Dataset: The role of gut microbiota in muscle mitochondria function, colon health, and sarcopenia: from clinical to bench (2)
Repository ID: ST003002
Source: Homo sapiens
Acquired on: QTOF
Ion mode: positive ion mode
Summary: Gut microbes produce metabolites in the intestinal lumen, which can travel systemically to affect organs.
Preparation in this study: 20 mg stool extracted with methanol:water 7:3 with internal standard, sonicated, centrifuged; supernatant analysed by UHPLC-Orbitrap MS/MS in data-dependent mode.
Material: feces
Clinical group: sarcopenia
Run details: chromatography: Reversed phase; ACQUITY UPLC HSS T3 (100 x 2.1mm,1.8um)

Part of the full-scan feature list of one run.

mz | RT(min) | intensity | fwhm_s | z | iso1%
174.964 | 1.65 | 7.2e2 | 61 | - | -
202.086 | 1.65 | 6.4e2 | 9 | - | -
182.117 | 1.65 | 5.5e2 | 12 | - | -
234.112 | 1.65 | 5.2e2 | 18 | - | -
104.993 | 1.65 | 5.0e2 | 6 | - | -
242.102 | 1.65 | 4.2e2 | 11 | - | -
69.515 | 1.65 | 3.6e2 | 16 | - | -
359.218 | 1.65 | 3.6e2 | 2 | - | -
293.114 | 1.65 | 3.0e2 | 6 | - | -
326.124 | 1.65 | 2.7e2 | 5 | - | -
211.108 | 1.66 | 1.3e3 | 8 | - | -
221.091 | 1.66 | 6.8e2 | 4 | - | -
223.143 | 1.66 | 5.0e2 | 11 | - | -
331.950 | 1.66 | 3.7e2 | 50 | - | -
214.116 | 1.66 | 3.5e2 | 4 | - | -
311.123 | 1.66 | 3.3e2 | 12 | - | -
107.966 | 1.66 | 2.4e2 | 3 | - | -
100.974 | 1.66 | 2.4e2 | 3 | - | -
232.003 | 1.67 | 1.4e3 | 64 | - | -
284.098 | 1.67 | 1.1e3 | 4 | - | -
229.155 | 1.67 | 1.0e3 | 4 | - | -
277.075 | 1.67 | 4.5e2 | 6 | - | -
190.086 | 1.68 | 1.3e3 | 4 | - | -
246.145 | 1.68 | 8.7e2 | 9 | - | -
142.061 | 1.68 | 5.8e2 | 3 | - | -
248.132 | 1.68 | 3.9e2 | 2 | - | -
130.049 | 1.68 | 3.0e2 | 5 | - | -
260.160 | 1.69 | 1.4e3 | 6 | - | -
100.944 | 1.69 | 4.0e2 | 52 | - | -
259.128 | 1.69 | 3.4e2 | 7 | - | -
299.169 | 1.70 | 1.4e3 | 5 | - | -
212.091 | 1.70 | 9.0e2 | 9 | - | -
215.990 | 1.70 | 3.2e2 | 16 | - | -
339.156 | 1.70 | 3.2e2 | 4 | - | -
141.005 | 1.70 | 3.0e2 | 17 | - | -
228.087 | 1.70 | 2.9e2 | 5 | - | -
313.142 | 1.70 | 2.8e2 | 4 | - | -
172.097 | 1.70 | 1.3e3 | 5 | - | -
226.071 | 1.70 | 4.1e2 | 7 | - | -
294.136 | 1.70 | 3.4e2 | 4 | - | -
